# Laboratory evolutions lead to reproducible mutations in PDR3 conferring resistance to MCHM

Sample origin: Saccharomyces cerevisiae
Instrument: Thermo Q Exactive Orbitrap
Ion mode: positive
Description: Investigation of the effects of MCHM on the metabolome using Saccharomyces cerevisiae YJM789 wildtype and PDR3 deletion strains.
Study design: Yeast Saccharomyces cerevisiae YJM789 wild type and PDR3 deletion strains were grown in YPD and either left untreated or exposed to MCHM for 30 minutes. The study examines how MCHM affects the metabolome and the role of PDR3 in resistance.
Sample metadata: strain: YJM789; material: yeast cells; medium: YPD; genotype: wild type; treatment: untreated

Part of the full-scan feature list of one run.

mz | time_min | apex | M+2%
529.262 | 1.99 | 2.1e6 | -
258.110 | 2.00 | 1.5e8 | 1
195.088 | 2.00 | 2.9e7 | -
280.092 | 2.00 | 1.8e7 | 1
216.063 | 2.00 | 1.1e7 | -
248.124 | 2.00 | 7.6e6 | -
187.072 | 2.00 | 3.0e6 | -
515.214 | 2.00 | 2.0e6 | -
205.082 | 2.02 | 7.7e7 | 1
249.108 | 2.02 | 4.0e6 | -
443.225 | 2.02 | 2.8e6 | -
204.098 | 2.02 | 2.4e6 | -
371.709 | 2.02 | 2.1e6 | -
176.103 | 2.03 | 3.6e7 | -
186.124 | 2.03 | 1.8e7 | -
159.077 | 2.03 | 9.9e6 | -
221.114 | 2.03 | 4.0e6 | -
239.114 | 2.03 | 2.4e6 | -
277.103 | 2.03 | 2.0e6 | -
177.087 | 2.04 | 1.0e7 | -
145.097 | 2.04 | 6.2e6 | -
258.145 | 2.04 | 6.1e6 | -
522.220 | 2.04 | 5.1e6 | -
258.156 | 2.04 | 4.8e6 | -
272.136 | 2.04 | 2.8e6 | -
320.109 | 2.04 | 2.6e6 | -
592.273 | 2.04 | 2.1e6 | -
276.119 | 2.06 | 1.7e7 | -
488.236 | 2.06 | 7.2e6 | 3
655.342 | 2.06 | 2.2e6 | -
248.088 | 2.06 | 2.0e6 | -
83.061 | 2.07 | 1.6e8 | -
61.040 | 2.07 | 3.9e7 | -
102.128 | 2.07 | 4.7e6 | -
430.194 | 2.07 | 3.8e6 | -
263.088 | 2.07 | 2.6e6 | -
345.177 | 2.07 | 2.3e6 | -
253.093 | 2.07 | 2.2e6 | -
473.236 | 2.07 | 2.0e6 | -
191.067 | 2.08 | 2.3e7 | -
163.072 | 2.08 | 8.5e6 | -
446.225 | 2.08 | 5.0e6 | -
244.130 | 2.08 | 3.0e6 | -
218.114 | 2.08 | 2.9e6 | -
230.150 | 2.10 | 4.0e6 | -
83.061 | 2.11 | 1.4e8 | -
235.093 | 2.11 | 5.1e6 | -
64.017 | 2.12 | 1.4e7 | -
244.141 | 2.12 | 7.1e6 | -
61.040 | 2.14 | 4.1e7 | -
207.098 | 2.14 | 6.6e6 | -
225.099 | 2.14 | 5.2e6 | -
132.102 | 2.14 | 4.8e6 | -
146.081 | 2.16 | 4.6e6 | -
221.077 | 2.16 | 3.7e6 | -
271.152 | 2.16 | 2.7e6 | -
204.098 | 2.18 | 9.7e6 | -
216.135 | 2.18 | 4.7e6 | -
234.109 | 2.18 | 2.9e6 | -
343.162 | 2.18 | 2.5e6 | -
61.041 | 2.19 | 3.5e7 | -
275.135 | 2.19 | 6.0e6 | -
329.157 | 2.19 | 3.8e6 | -
363.151 | 2.19 | 2.5e6 | -
252.109 | 2.19 | 2.0e6 | -
83.061 | 2.20 | 1.4e8 | -
485.236 | 2.20 | 2.9e6 | -
243.145 | 2.22 | 3.2e6 | -
420.173 | 2.22 | 2.5e6 | -
307.080 | 2.22 | 2.2e6 | -
190.083 | 2.23 | 8.4e6 | -
193.082 | 2.23 | 3.3e6 | -
292.114 | 2.23 | 3.2e6 | -
64.017 | 2.24 | 9.8e6 | -
317.146 | 2.24 | 7.3e6 | -
202.119 | 2.24 | 2.0e6 | -
543.242 | 2.26 | 2.6e6 | -
446.188 | 2.28 | 4.3e6 | -
375.151 | 2.28 | 2.8e6 | -
574.247 | 2.30 | 3.8e6 | -
432.173 | 2.32 | 3.4e6 | -
430.194 | 2.32 | 3.3e6 | -
61.041 | 2.34 | 4.1e7 | -
110.021 | 2.34 | 1.4e7 | -
193.068 | 2.34 | 1.4e7 | -
385.129 | 2.34 | 4.8e6 | -
184.074 | 2.34 | 3.7e6 | -
83.061 | 2.35 | 1.2e8 | -
610.284 | 2.36 | 2.9e6 | 7
390.162 | 2.38 | 1.0e7 | -
462.183 | 2.38 | 2.4e6 | -
277.140 | 2.40 | 9.3e6 | -
139.074 | 2.40 | 7.3e6 | -
229.130 | 2.40 | 7.1e6 | -
159.587 | 2.40 | 2.0e6 | -
61.041 | 2.42 | 4.2e7 | -
203.151 | 2.42 | 5.8e6 | -
269.161 | 2.43 | 9.3e6 | -
575.281 | 2.43 | 2.4e6 | -
309.138 | 2.44 | 1.1e7 | 4
